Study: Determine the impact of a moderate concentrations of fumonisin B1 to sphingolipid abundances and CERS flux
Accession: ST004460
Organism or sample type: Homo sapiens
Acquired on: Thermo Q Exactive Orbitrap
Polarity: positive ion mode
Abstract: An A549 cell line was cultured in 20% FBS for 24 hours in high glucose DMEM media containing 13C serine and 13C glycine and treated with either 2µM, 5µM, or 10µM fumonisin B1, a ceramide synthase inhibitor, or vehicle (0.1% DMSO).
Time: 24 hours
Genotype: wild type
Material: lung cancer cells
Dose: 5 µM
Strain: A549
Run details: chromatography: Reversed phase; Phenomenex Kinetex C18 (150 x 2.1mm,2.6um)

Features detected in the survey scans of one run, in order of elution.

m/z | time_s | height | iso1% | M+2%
675.666 | 761 | 3.7e5 | 53 | -
804.592 | 761 | 1.8e6 | 51 | 29
823.659 | 761 | 7.0e5 | - | -
563.541 | 761 | 3.6e5 | 38 | -
617.515 | 761 | 2.1e5 | - | -
610.541 | 762 | 1.6e6 | - | -
572.526 | 762 | 3.3e5 | - | -
692.692 | 762 | 3.1e5 | 48 | -
577.481 | 762 | 2.0e5 | - | -
615.497 | 762 | 7.3e5 | 34 | -
537.489 | 762 | 5.2e5 | - | -
339.290 | 762 | 3.9e5 | - | -
538.492 | 762 | 3.0e5 | - | -
1174.782 | 762 | 2.0e5 | - | -
886.788 | 762 | 1.9e5 | - | -
673.650 | 762 | 1.9e5 | - | -
957.790 | 762 | 1.8e5 | - | -
758.596 | 762 | 1.6e5 | - | -
834.638 | 762 | 1.6e5 | - | -
822.603 | 763 | 1.7e6 | 62 | -
575.504 | 763 | 1.5e6 | - | -
684.557 | 763 | 9.5e5 | 49 | -
837.686 | 763 | 7.7e5 | 58 | -
844.585 | 763 | 2.8e5 | - | -
667.531 | 763 | 1.9e5 | - | -
750.735 | 763 | 1.7e5 | - | -
824.612 | 764 | 1.5e6 | - | -
850.666 | 764 | 7.8e5 | - | -
786.638 | 764 | 6.0e5 | 46 | -
689.513 | 764 | 3.2e5 | 56 | -
828.684 | 764 | 1.4e6 | - | -
839.692 | 764 | 9.9e5 | 46 | -
565.557 | 764 | 3.8e5 | - | -
681.582 | 764 | 2.5e5 | 51 | -
846.590 | 764 | 1.8e5 | - | -
834.792 | 764 | 1.5e5 | - | -
706.577 | 765 | 1.6e6 | 48 | 35
827.681 | 765 | 1.1e6 | - | -
815.554 | 765 | 1.9e5 | - | -
690.649 | 765 | 1.8e5 | - | -
825.616 | 765 | 7.6e5 | - | -
619.567 | 765 | 5.2e5 | 43 | -
648.621 | 765 | 3.3e5 | - | -
899.647 | 765 | 2.3e5 | - | -
875.658 | 765 | 2.2e5 | 76 | -
877.665 | 766 | 1.2e6 | - | -
912.647 | 766 | 5.0e5 | 59 | -
603.608 | 766 | 2.5e5 | - | -
689.645 | 766 | 3.0e5 | - | -
627.606 | 766 | 1.9e5 | - | -
605.624 | 767 | 1.1e6 | 45 | -
851.663 | 767 | 8.6e5 | - | -
622.650 | 767 | 5.6e5 | 56 | -
774.601 | 767 | 4.6e5 | - | -
874.654 | 767 | 3.6e5 | - | -
810.638 | 767 | 3.6e5 | - | -
1484.142 | 767 | 3.5e5 | 84 | 56
310.311 | 767 | 2.9e5 | - | -
931.853 | 767 | 1.9e5 | - | -
603.524 | 767 | 1.7e5 | - | -
900.650 | 767 | 1.7e5 | - | -
1228.015 | 767 | 1.6e5 | - | -
1506.124 | 767 | 1.5e5 | 76 | -
807.665 | 767 | 3.2e5 | - | -
392.293 | 767 | 3.2e5 | - | -
936.804 | 767 | 2.4e5 | - | -
1052.866 | 767 | 2.2e5 | 73 | -
503.108 | 767 | 2.1e5 | - | -
1003.854 | 767 | 2.1e5 | - | -
1518.184 | 767 | 2.0e5 | 85 | -
429.089 | 767 | 1.6e5 | - | -
941.838 | 767 | 1.6e5 | - | -
643.531 | 768 | 4.3e5 | 48 | -
1510.160 | 768 | 2.8e5 | 95 | 87
1482.126 | 768 | 2.7e5 | 87 | -
910.310 | 768 | 2.2e5 | - | -
857.681 | 768 | 1.7e5 | - | -
1185.045 | 768 | 1.5e5 | - | -
888.328 | 768 | 1.2e6 | 38 | -
660.557 | 768 | 1.0e6 | 45 | -
905.355 | 768 | 7.8e5 | 43 | -
1460.145 | 768 | 6.1e5 | 103 | 69
852.667 | 768 | 4.2e5 | - | -
625.520 | 768 | 2.3e5 | - | -
884.808 | 768 | 2.1e5 | - | -
768.531 | 768 | 1.9e5 | - | -
878.667 | 769 | 6.7e5 | 39 | -
665.513 | 769 | 4.6e5 | 41 | -
639.572 | 769 | 4.3e5 | - | -
940.681 | 769 | 4.0e5 | 62 | -
847.667 | 769 | 2.0e5 | - | -
808.668 | 769 | 1.4e6 | 50 | -
802.574 | 769 | 1.2e6 | 44 | 27
646.614 | 769 | 4.0e5 | 61 | -
1158.788 | 769 | 2.7e5 | 65 | 73
615.572 | 769 | 2.7e5 | - | -
824.556 | 769 | 2.3e5 | - | -
903.681 | 769 | 2.2e5 | - | -
904.825 | 769 | 1.9e5 | - | -
857.702 | 769 | 1.7e5 | - | -
826.677 | 770 | 2.0e6 | - | -
848.659 | 770 | 1.2e6 | 52 | -
1194.068 | 770 | 1.0e6 | 79 | 36
624.502 | 770 | 1.0e6 | 33 | -
567.529 | 770 | 7.7e5 | - | -
602.567 | 770 | 6.7e5 | - | -
598.542 | 770 | 4.6e5 | 48 | -
848.618 | 770 | 3.5e5 | 54 | -
607.522 | 770 | 3.4e5 | - | -
664.625 | 770 | 3.3e5 | 48 | -
1189.112 | 770 | 2.6e5 | 79 | -
1002.850 | 770 | 2.4e5 | - | -
775.605 | 770 | 2.2e5 | - | -
1000.826 | 770 | 2.0e5 | - | -
561.561 | 770 | 1.9e5 | - | -
754.693 | 770 | 1.8e5 | 68 | -
331.315 | 770 | 1.6e5 | - | -
1122.776 | 770 | 1.6e5 | - | -
825.686 | 770 | 1.3e6 | - | -
480.515 | 770 | 9.1e5 | 43 | -
586.546 | 770 | 6.6e5 | - | -
1136.806 | 770 | 5.9e5 | 62 | 84
563.504 | 770 | 5.8e5 | 50 | -
601.520 | 770 | 3.1e5 | - | -
855.697 | 770 | 3.0e5 | - | -
864.803 | 770 | 2.3e5 | - | -
836.654 | 770 | 2.0e5 | - | -
937.807 | 770 | 1.9e5 | - | -
784.668 | 771 | 1.5e6 | 64 | 93
806.649 | 771 | 6.5e5 | 58 | 45
766.657 | 771 | 6.4e5 | 59 | 96
827.693 | 771 | 5.7e5 | - | -
927.822 | 771 | 2.2e5 | - | -
956.866 | 771 | 1.8e5 | - | -
591.572 | 771 | 3.8e5 | 51 | -
820.584 | 772 | 4.3e5 | 75 | -
636.557 | 772 | 4.2e5 | 49 | -
606.610 | 772 | 2.8e5 | - | -
641.512 | 772 | 2.0e5 | - | -
837.774 | 772 | 1.8e5 | - | -
602.524 | 772 | 1.6e5 | - | -
777.676 | 772 | 1.6e5 | - | -
732.591 | 772 | 1.4e6 | 60 | 45
804.592 | 772 | 9.0e5 | 62 | -
850.630 | 772 | 5.1e5 | - | -
752.714 | 772 | 3.5e5 | - | -
926.820 | 772 | 3.4e5 | - | -
750.734 | 772 | 1.9e5 | - | -
657.583 | 773 | 5.8e5 | 42 | -
956.578 | 773 | 2.4e5 | - | -
325.126 | 773 | 2.0e5 | - | -
733.708 | 773 | 1.6e5 | - | -
940.555 | 773 | 1.6e5 | - | -
1519.246 | 773 | 1.6e5 | - | -
717.676 | 773 | 1.6e5 | - | -
846.638 | 773 | 1.4e6 | 56 | -
783.612 | 773 | 5.0e5 | 58 | -
839.661 | 773 | 2.6e5 | - | -
916.680 | 774 | 9.4e5 | 55 | 21
832.665 | 774 | 7.2e5 | 63 | 108
827.631 | 774 | 6.3e5 | - | -
1012.729 | 774 | 3.5e5 | 81 | 63
867.610 | 774 | 3.0e5 | 66 | 61
972.735 | 774 | 2.3e5 | - | -
650.636 | 774 | 1.8e5 | - | -
607.567 | 774 | 1.7e5 | - | -
670.599 | 774 | 1.6e5 | - | -
660.490 | 774 | 1.5e5 | - | -
810.683 | 775 | 1.7e6 | 59 | -
794.678 | 775 | 1.1e6 | 42 | -
990.746 | 775 | 9.7e5 | 82 | 68
792.671 | 775 | 6.1e5 | 78 | -
802.689 | 775 | 5.9e5 | - | -
810.756 | 775 | 5.8e5 | 54 | -
889.650 | 775 | 5.3e5 | - | -
630.619 | 775 | 5.3e5 | 53 | 100
826.626 | 775 | 4.8e5 | - | -
1576.338 | 775 | 2.4e5 | - | -
687.575 | 775 | 2.4e5 | - | -
939.552 | 775 | 2.0e5 | - | -
894.629 | 775 | 1.9e5 | - | -
748.586 | 775 | 3.9e5 | 68 | 57
600.520 | 775 | 2.3e5 | - | -
826.659 | 775 | 2.1e5 | - | -
852.802 | 775 | 1.9e5 | - | -
697.670 | 775 | 1.9e5 | - | -
823.663 | 775 | 1.9e5 | - | -
803.693 | 776 | 1.4e6 | 35 | -
762.637 | 776 | 4.4e5 | 53 | -
648.629 | 776 | 2.3e5 | - | -
973.739 | 776 | 2.0e5 | 86 | -
698.256 | 776 | 1.1e6 | 55 | 40
1602.355 | 776 | 9.6e5 | 65 | 84
828.694 | 776 | 2.7e5 | - | -
1623.332 | 776 | 1.8e5 | 89 | -
1230.003 | 776 | 1.8e5 | 157 | -
1544.255 | 776 | 1.8e5 | 121 | -
1589.323 | 777 | 2.6e5 | - | -
776.594 | 777 | 2.6e5 | - | -
753.717 | 777 | 2.4e5 | - | -
1220.013 | 777 | 2.1e5 | - | -
911.654 | 777 | 2.1e5 | - | -
1575.272 | 777 | 1.9e5 | - | -
391.284 | 777 | 1.8e5 | - | -
612.182 | 777 | 1.7e5 | - | -
640.318 | 777 | 1.7e5 | - | -
393.195 | 777 | 1.6e5 | - | -
796.666 | 777 | 1.2e6 | 69 | 100
821.734 | 777 | 8.8e5 | - | -
888.646 | 777 | 8.7e5 | - | -
634.613 | 777 | 4.6e5 | 48 | -
1077.311 | 777 | 4.2e5 | 36 | -
1600.348 | 777 | 4.1e5 | 117 | -
1648.348 | 777 | 2.9e5 | 115 | -
1569.265 | 777 | 2.9e5 | 82 | 82
690.500 | 777 | 2.0e5 | - | -
506.530 | 778 | 1.2e6 | 41 | -
1626.365 | 778 | 1.0e6 | 113 | -
1368.384 | 778 | 6.2e5 | 121 | -
1595.278 | 778 | 4.6e5 | 80 | -
1060.284 | 778 | 4.3e5 | - | -
860.697 | 778 | 4.2e5 | - | -
1593.266 | 778 | 3.7e5 | 60 | -
1635.421 | 778 | 3.5e5 | 153 | -
869.674 | 778 | 3.3e5 | - | -
426.319 | 778 | 2.5e5 | - | -
732.583 | 778 | 2.2e5 | - | -
1639.356 | 778 | 2.2e5 | 90 | -
851.642 | 778 | 1.4e6 | 64 | 96
636.620 | 778 | 4.7e5 | - | -
696.666 | 778 | 3.4e5 | - | -
1243.511 | 778 | 3.3e5 | 158 | -
870.636 | 778 | 3.2e5 | - | -
792.568 | 778 | 2.1e5 | - | -
837.172 | 779 | 4.1e5 | - | -
778.600 | 779 | 2.3e5 | - | -
427.323 | 779 | 2.2e5 | - | -
750.545 | 779 | 2.1e5 | - | -
912.649 | 779 | 2.1e5 | - | -
836.169 | 779 | 1.9e5 | - | -
591.621 | 780 | 1.2e6 | 46 | 15
1254.277 | 780 | 3.5e5 | 73 | -
1243.010 | 780 | 3.4e5 | - | -
589.519 | 780 | 2.4e5 | - | -
579.621 | 780 | 2.1e5 | - | -
861.701 | 780 | 1.8e5 | - | -
843.696 | 780 | 1.7e5 | - | -
608.625 | 780 | 2.0e6 | - | -
626.636 | 780 | 1.6e6 | - | -
1462.303 | 780 | 5.9e5 | 118 | -
665.598 | 780 | 5.1e5 | 41 | -
1405.178 | 780 | 2.5e5 | 100 | 80
1440.321 | 780 | 2.3e5 | 95 | 100
794.574 | 780 | 2.3e5 | - | -
755.578 | 780 | 2.2e5 | - | -
624.557 | 780 | 1.7e5 | - | -
1276.258 | 781 | 6.3e5 | 109 | 38
648.618 | 781 | 5.1e5 | - | -
1218.132 | 781 | 4.8e5 | 86 | -
850.661 | 781 | 3.4e5 | - | -
1589.285 | 781 | 2.1e5 | 122 | -
569.515 | 781 | 2.1e5 | - | -
911.790 | 781 | 1.9e5 | - | -
766.539 | 781 | 1.6e5 | - | -
313.274 | 781 | 1.6e6 | 24 | -
778.616 | 781 | 2.1e5 | - | -
806.608 | 782 | 1.3e6 | 63 | 23
792.709 | 782 | 3.2e5 | 76 | -
341.305 | 782 | 2.6e5 | - | -
669.546 | 782 | 2.4e5 | - | -
959.884 | 782 | 2.3e5 | - | -
871.680 | 782 | 1.5e5 | - | -
800.654 | 782 | 1.8e6 | 49 | 13
854.666 | 782 | 7.2e5 | 57 | -
686.573 | 782 | 5.3e5 | 58 | -
828.589 | 782 | 2.6e5 | 47 | -
879.669 | 782 | 2.0e5 | - | -
942.747 | 782 | 1.9e5 | - | -
922.652 | 782 | 1.9e5 | - | -
633.582 | 783 | 9.6e5 | 42 | -
910.787 | 783 | 2.9e5 | - | -
607.470 | 783 | 2.4e5 | - | -
691.528 | 783 | 2.3e5 | - | -
920.646 | 783 | 1.8e5 | - | -
855.608 | 783 | 1.6e5 | - | -
780.553 | 783 | 1.5e5 | - | -
517.447 | 783 | 1.5e5 | - | -
796.584 | 783 | 7.8e5 | 58 | 32
940.740 | 783 | 6.2e5 | - | -
918.850 | 783 | 2.6e5 | - | -
637.625 | 783 | 1.7e5 | - | -
744.591 | 784 | 6.5e5 | - | -
893.627 | 784 | 3.2e5 | 79 | 99
866.724 | 785 | 9.8e5 | 59 | 22
602.587 | 785 | 2.9e5 | - | -
854.604 | 785 | 2.5e5 | - | -
941.743 | 786 | 4.0e5 | - | -
725.398 | 786 | 1.8e5 | - | -
579.583 | 786 | 5.6e5 | 38 | -
904.825 | 786 | 1.8e5 | - | -
475.415 | 786 | 1.8e5 | - | -
548.505 | 787 | 1.5e6 | 29 | -
832.717 | 787 | 3.3e5 | 41 | -
553.460 | 787 | 2.7e5 | - | -
974.751 | 787 | 2.4e5 | 49 | 49
840.636 | 787 | 2.2e5 | - | -
782.285 | 787 | 1.9e5 | - | -
869.700 | 787 | 1.6e5 | - | -
914.663 | 788 | 3.4e5 | 57 | -
919.853 | 788 | 2.1e5 | - | -
930.851 | 788 | 1.8e5 | - | -
678.640 | 788 | 1.6e5 | - | -
890.818 | 788 | 9.6e5 | 63 | -
794.644 | 788 | 3.4e5 | 52 | -
786.638 | 788 | 2.9e5 | - | -
659.598 | 789 | 4.0e5 | 42 | -
576.507 | 789 | 1.6e5 | - | -
633.486 | 789 | 7.4e5 | 35 | -
861.683 | 789 | 6.6e5 | 57 | 79
800.690 | 789 | 5.6e5 | - | -
595.530 | 789 | 4.4e5 | 46 | -
692.635 | 789 | 3.4e5 | 62 | -
712.588 | 789 | 3.2e5 | 63 | -
780.672 | 789 | 2.6e5 | 48 | 81
828.705 | 789 | 1.8e5 | - | -
832.622 | 789 | 1.5e5 | - | -
798.684 | 790 | 4.6e5 | 60 | -
822.600 | 790 | 4.3e5 | 63 | 43
1212.036 | 790 | 4.0e5 | 87 | 42
835.718 | 790 | 3.5e5 | - | -
820.664 | 790 | 3.1e5 | 66 | 102
494.530 | 790 | 2.6e5 | - | -
535.509 | 790 | 1.5e5 | - | -
811.667 | 790 | 9.2e5 | 58 | -
872.652 | 790 | 3.0e5 | 67 | -
942.697 | 790 | 2.0e5 | - | -
697.590 | 790 | 1.6e5 | 72 | -
864.646 | 791 | 1.7e6 | 59 | -
628.603 | 791 | 9.9e5 | 52 | 48
646.614 | 791 | 6.3e5 | - | -
668.596 | 791 | 3.7e5 | 49 | 60
648.620 | 791 | 2.5e5 | - | -
738.735 | 791 | 2.2e5 | 54 | -
880.621 | 791 | 1.8e5 | - | -
881.683 | 792 | 1.7e5 | - | -
804.590 | 793 | 5.6e5 | 46 | -
881.625 | 793 | 2.3e5 | - | -
683.598 | 793 | 1.5e5 | - | -
846.679 | 793 | 1.5e5 | - | -
823.667 | 794 | 1.9e6 | 54 | 95
824.619 | 794 | 9.1e5 | 58 | 100
788.654 | 794 | 3.7e5 | - | -
848.606 | 794 | 1.8e5 | - | -
887.790 | 794 | 1.5e5 | - | -
839.688 | 794 | 1.8e6 | 37 | -
880.680 | 794 | 3.4e5 | - | -
790.634 | 794 | 2.1e5 | - | -
830.666 | 794 | 1.9e5 | - | -
640.615 | 794 | 1.6e5 | - | -
855.684 | 795 | 1.6e6 | 52 | 14
622.605 | 795 | 4.3e5 | 36 | -
869.657 | 795 | 2.4e5 | - | -
644.562 | 795 | 1.6e5 | - | -
1654.363 | 795 | 1.6e5 | - | -
854.683 | 795 | 1.2e6 | - | -
637.571 | 795 | 3.1e5 | - | -
601.487 | 795 | 2.6e5 | - | -
886.787 | 795 | 2.6e5 | - | -
1667.374 | 795 | 2.1e5 | - | -
611.185 | 795 | 1.9e5 | - | -
941.837 | 795 | 1.6e5 | - | -
905.748 | 795 | 1.6e5 | - | -
368.321 | 796 | 1.8e6 | 28 | -
619.560 | 796 | 2.6e5 | - | -
1206.300 | 796 | 1.7e5 | - | -
332.321 | 797 | 1.8e6 | 21 | -
676.533 | 797 | 1.1e6 | 43 | -
654.598 | 797 | 7.6e5 | - | -
668.647 | 797 | 5.2e5 | 44 | -
1658.387 | 797 | 4.2e5 | 110 | 91
1298.130 | 797 | 4.0e5 | 104 | 47
1679.367 | 797 | 3.9e5 | - | -
659.553 | 797 | 3.5e5 | - | -
917.684 | 797 | 3.3e5 | - | -
732.591 | 797 | 2.8e5 | 56 | -
892.825 | 797 | 2.4e5 | - | -
1488.247 | 797 | 2.3e5 | 121 | -
1678.363 | 797 | 2.2e5 | - | -
621.547 | 797 | 2.0e5 | - | -
685.615 | 797 | 1.7e5 | - | -
1653.361 | 797 | 1.7e5 | - | -
630.620 | 797 | 8.3e5 | 50 | 102
1680.369 | 797 | 7.0e5 | 71 | 79
666.641 | 797 | 5.2e5 | - | -
868.656 | 797 | 5.0e5 | - | -
667.644 | 797 | 3.7e5 | - | -
969.733 | 797 | 2.4e5 | - | -
910.638 | 797 | 2.3e5 | - | -
754.693 | 797 | 2.2e5 | 58 | -
931.854 | 797 | 2.1e5 | - | -
